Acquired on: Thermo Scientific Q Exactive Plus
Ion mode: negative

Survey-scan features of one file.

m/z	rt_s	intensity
146.9662	243	2.8e5
187.8614	243	7.6e4
229.1561	244	2.0e5
123.0453	244	8.9e4
231.1354	244	7.4e4
252.1358	245	1.1e5
515.1412	245	1.7e5
112.9857	246	5.7e5
190.0547	246	1.8e5
203.0565	246	9.2e4
1013.3611	248	1.7e5
207.0336	248	8.9e4
467.1412	248	7.5e4
89.0245	249	6.8e5
314.1251	249	1.1e5
233.1035	251	1.7e5
345.1097	251	9.3e4
561.1630	251	7.9e4
101.0609	252	2.4e5
167.0328	252	8.3e4
131.0715	252	3.8e5
246.1001	252	8.4e4
149.0280	253	5.1e5
227.1042	253	2.7e5
225.0885	257	7.9e4
89.0245	257	7.1e5
146.9662	257	3.1e5
117.0195	257	2.6e5
279.0852	257	1.2e5
166.0512	259	8.1e4
467.1412	259	1.0e5
893.3738	260	1.4e5
117.0194	260	3.0e5
187.0617	262	1.2e5
545.1300	262	1.0e5
243.1354	262	1.4e5
207.0337	263	1.2e5
253.1199	264	6.2e5
229.1561	264	5.2e5
283.1304	265	6.7e5
254.0676	265	1.3e5
101.0609	265	2.4e5
305.1181	266	1.4e5
239.0930	266	8.6e4
227.1043	268	3.6e5
245.1299	268	7.7e4
259.1304	269	2.5e5
186.0564	269	1.8e5
189.0772	269	1.8e5
158.0825	269	4.1e5
983.3492	269	1.0e5
172.0983	269	8.1e4
221.0936	269	7.8e4
142.0664	271	1.3e5
272.0603	271	7.8e4
357.0212	271	7.5e4
407.1729	272	5.9e5
146.9662	272	3.6e5
271.0705	272	2.9e5
429.1546	272	1.5e5
249.0885	272	1.5e5
349.0134	272	1.4e5
116.0506	272	1.1e5
89.0245	272	7.1e5
116.9287	272	3.1e5
99.0453	272	1.5e5
323.1352	272	1.3e5
210.0411	272	1.2e5
386.1099	273	1.2e5
376.1002	273	1.1e5
235.1092	276	1.0e5
414.1711	277	1.0e5
214.8804	277	7.5e4
89.0245	278	6.7e5
265.0934	278	1.8e5
345.1196	279	2.0e5
216.1244	281	6.3e5
387.0192	281	7.4e4
324.0235	282	2.2e5
241.0293	282	7.9e4
312.1934	283	2.4e5
367.1152	283	1.2e5
259.1304	283	3.4e5
175.0979	283	1.8e5
324.1207	283	1.5e5
112.9857	284	5.8e5
1004.3555	284	1.9e5
229.0721	285	1.5e5
232.1195	285	8.1e4
89.0245	285	6.6e5
190.0548	285	5.5e5
293.1150	285	1.3e5
222.0776	286	2.2e5
316.0791	286	1.2e5
199.0616	286	7.9e4
294.1465	287	1.2e5
249.0885	288	2.1e5
192.0306	288	1.9e5
297.0667	288	1.1e5
450.1456	288	1.1e5
258.0445	288	7.5e4
365.1358	289	7.3e4
229.1561	289	2.5e5
188.0357	289	1.8e5
206.0462	289	1.6e5
301.1661	290	1.3e5
254.0787	291	6.5e5
138.0199	291	3.2e5
94.0299	291	2.6e5
242.0497	291	1.6e5
189.0773	292	1.0e5
227.1042	293	3.8e5
418.2466	293	9.6e4
177.0231	293	1.2e5
329.2087	294	1.2e5
491.1413	295	4.2e5
130.0592	295	2.2e5
459.1514	295	9.3e4
216.0880	295	3.9e5
109.0296	295	1.2e5
248.0601	297	4.2e5
443.1926	297	9.2e4
325.0075	297	6.3e5
280.0830	297	4.0e5
230.0495	297	7.9e4
533.1519	297	7.8e4
145.0508	298	3.0e5
197.0434	298	1.2e5
216.0338	298	8.5e4
194.0461	299	1.5e5
322.1049	299	1.0e5
276.0993	299	8.7e4
375.1930	299	7.8e4
384.2144	300	3.9e5
390.1159	300	3.8e5
283.0939	300	2.6e5
655.2475	300	1.7e5
112.9857	300	6.6e5
349.1022	300	1.9e5
427.0452	300	7.9e4
252.0518	301	8.8e4
89.0245	301	7.0e5
266.1039	301	1.9e5
293.1511	301	1.1e5
172.0982	303	1.3e5
283.1304	303	6.1e5
333.1924	304	1.1e5
525.2396	304	7.5e4
175.0615	304	1.3e5
239.1041	305	2.2e5
289.1662	305	1.7e5
490.2677	305	9.8e4
101.0609	305	9.1e4
138.0562	306	4.1e5
203.0929	306	1.1e5
360.1096	306	9.6e4
182.0463	306	1.1e5
341.0887	306	7.9e4
231.1143	306	7.4e4
1055.3734	306	8.4e4
527.1624	307	2.1e5
367.1151	307	7.6e4
137.0246	307	2.6e5
573.2572	307	2.1e5
257.1506	307	8.9e4
112.9857	308	7.3e5
537.2724	308	2.9e5
308.1256	308	2.5e5
263.1405	308	2.3e5
383.1286	308	1.3e5
315.1454	309	6.0e5
378.1409	309	3.9e5
116.9286	310	2.8e5
293.1147	310	2.2e5
241.1085	310	1.2e5
261.1283	310	8.8e4
153.0195	310	7.7e4
324.1205	310	1.5e5
293.1010	310	1.3e5
320.1354	310	1.1e5
235.0826	310	1.0e5
297.1095	313	5.4e5
165.0559	313	8.5e5
214.8804	313	8.3e4
309.1196	315	2.3e5
339.1664	315	1.3e5
381.1308	316	9.9e4
170.0825	316	9.4e4
167.0716	316	1.2e5
245.0935	317	9.9e4
243.1717	317	2.6e5
259.0726	317	7.5e4
365.1357	318	8.5e4
235.1092	318	1.8e5
165.0195	320	4.2e5
282.0735	320	1.7e5
254.0497	320	7.8e4
267.0990	320	2.7e5
342.0945	320	2.3e5
269.0419	320	1.8e5
534.1734	320	1.0e5
573.2016	321	1.1e5
1025.8627	321	9.2e4
286.1777	321	7.6e4
412.0977	322	1.1e5
260.0237	322	8.8e4
243.0513	323	9.0e4
165.0195	323	7.6e5
571.1859	324	1.7e5
190.0511	324	9.1e4
293.1508	325	1.6e5
449.1567	325	1.1e5
427.0449	326	5.9e5
425.0984	326	2.2e5
81.7812	326	2.1e5
708.1582	326	1.9e5
412.1363	326	1.7e5
1037.3326	326	1.4e5
983.4114	326	1.3e5
1005.3941	326	1.0e5
468.0474	326	9.6e4
307.0864	326	9.3e4
1036.3255	326	9.0e4
327.7489	326	8.4e4
349.1019	326	7.8e5
684.2369	326	2.1e5
709.1651	326	2.0e5
301.1661	326	1.8e5
435.0520	326	1.1e5
379.1398	326	1.1e5
215.0829	326	1.0e5
693.2021	326	8.8e4
316.1882	326	7.3e4
181.0508	326	1.9e5
426.0369	326	1.6e5
596.2622	326	1.3e5
179.0463	326	9.8e4
845.3322	326	7.5e4
201.0771	327	1.7e5
261.0885	328	2.0e5
563.1621	328	1.1e5
241.1198	329	2.9e5
1025.3614	329	1.7e5
308.0779	330	2.2e5
197.0434	330	1.2e5
362.1645	330	7.4e4
217.0985	330	2.6e5
223.0615	331	4.9e5
431.2138	331	9.2e4
286.0572	331	8.1e4
405.2246	331	2.0e5
131.0714	331	1.8e5
344.1830	332	8.4e4
165.0558	333	6.1e5
343.1990	333	1.1e5
259.0727	334	1.0e5
263.1405	334	7.4e4
210.0775	335	2.5e5
253.0834	335	2.0e5
266.0674	335	1.5e5
429.1307	335	2.7e5
243.1717	336	4.4e5
331.1312	336	3.3e5
267.1293	336	2.3e5
316.1881	336	1.3e5
286.1776	337	9.2e4
315.1091	337	8.0e4
227.0500	338	9.5e4
203.0929	338	1.7e5
236.0932	338	1.1e5
111.0816	339	1.3e5
305.0704	340	3.1e5
353.0283	340	9.2e4
310.9500	340	8.9e4
338.0999	340	7.8e4
298.1048	341	5.3e5
275.1042	341	4.3e5
261.1248	341	3.1e5
233.0071	341	2.8e5
249.9973	341	2.1e5
1046.3671	341	1.2e5
146.9661	342	3.6e5
353.1457	343	1.2e5
300.1932	343	1.2e5
269.0671	344	8.8e4
135.0453	344	1.5e5
242.0311	344	1.1e5
440.1832	344	1.0e5
375.1089	345	5.7e5
392.0992	345	4.4e5
329.1035	345	1.9e5
250.1089	345	1.1e5
362.1647	345	9.7e4
1025.3612	348	1.4e5
449.1570	348	1.1e5
241.1197	348	2.7e5
230.1401	349	1.1e5
344.1831	349	8.3e4
264.0915	349	1.3e5
279.1089	350	2.3e5
377.1247	351	1.0e5
271.0478	351	2.3e5
281.1146	351	1.0e5
241.8993	351	8.0e4
475.2401	352	1.1e5
214.8804	352	1.1e5
239.1293	353	1.1e5
137.0246	354	2.4e5
250.0725	354	7.3e4
172.0982	354	4.6e5
307.0862	354	2.0e5
504.1781	355	1.4e5
438.1270	355	3.1e5
375.1313	355	2.0e5
255.0888	355	1.3e5
517.1564	356	5.2e5
580.1523	356	4.2e5
204.0702	356	2.8e5
297.1095	357	2.5e5
303.1454	357	8.5e4
273.1249	358	1.6e5
323.1253	358	9.5e4
261.1346	359	2.1e5
259.1190	359	9.7e4
220.0618	359	9.4e4
241.1086	360	1.7e5
431.1926	360	1.5e5
348.1669	360	1.2e5
448.1829	360	8.9e4
253.1086	360	8.6e4
229.0985	360	7.4e5
593.1728	360	3.8e5
547.1672	360	1.8e5
610.1627	360	1.3e5
243.0812	361	4.4e5
243.1717	361	3.5e5
1046.3673	362	6.1e5
287.1042	363	9.5e4
254.1038	365	1.6e5
371.2303	365	8.1e4
397.1720	366	9.2e4
112.9857	367	7.1e5
241.1197	367	2.9e5
209.0458	367	1.1e5
236.0932	368	8.6e4
199.0590	368	7.5e4
217.1084	369	3.8e5
227.1041	370	8.2e4
203.0929	370	7.6e4
519.2664	370	1.2e5
473.2245	371	1.6e5
277.1561	372	1.9e5
197.8083	372	8.5e4
300.1358	373	3.1e5
458.0034	373	1.6e5
441.0131	373	9.4e4
221.0458	373	2.8e5
227.1292	373	1.1e5
144.0456	374	5.3e5
146.0613	374	4.1e5
222.0233	374	2.4e5
429.1590	374	8.9e4
89.0245	375	7.0e5
713.2274	375	6.2e5
282.1224	375	5.2e5
378.0921	375	4.4e5
281.1145	375	3.5e5
297.1095	375	2.5e5
735.2094	375	1.7e5
456.0352	375	1.6e5
253.0833	375	1.1e5
441.0878	375	1.1e5
295.0939	375	1.0e5
265.1192	375	9.3e4
455.0270	375	8.7e4
322.0934	375	8.7e4
181.0509	376	1.7e5
206.0826	376	1.5e5
737.3246	376	8.2e4
203.1293	377	8.2e4
338.1123	378	1.2e5
239.1293	378	1.1e5
186.1139	379	1.0e5
377.1358	380	1.3e5
438.1806	380	1.0e5
667.1885	380	8.0e4
299.0928	381	6.9e5
329.1035	381	3.0e5
323.1351	381	2.7e5
392.0991	381	2.1e5
311.0930	381	2.0e5
227.1041	381	1.2e5
165.0195	381	9.6e4
352.1308	381	9.5e4
159.0664	381	5.4e5
146.9661	381	4.4e5
331.1191	382	3.0e5
182.0825	384	1.1e5
319.1304	384	9.5e4
171.0666	384	1.1e5
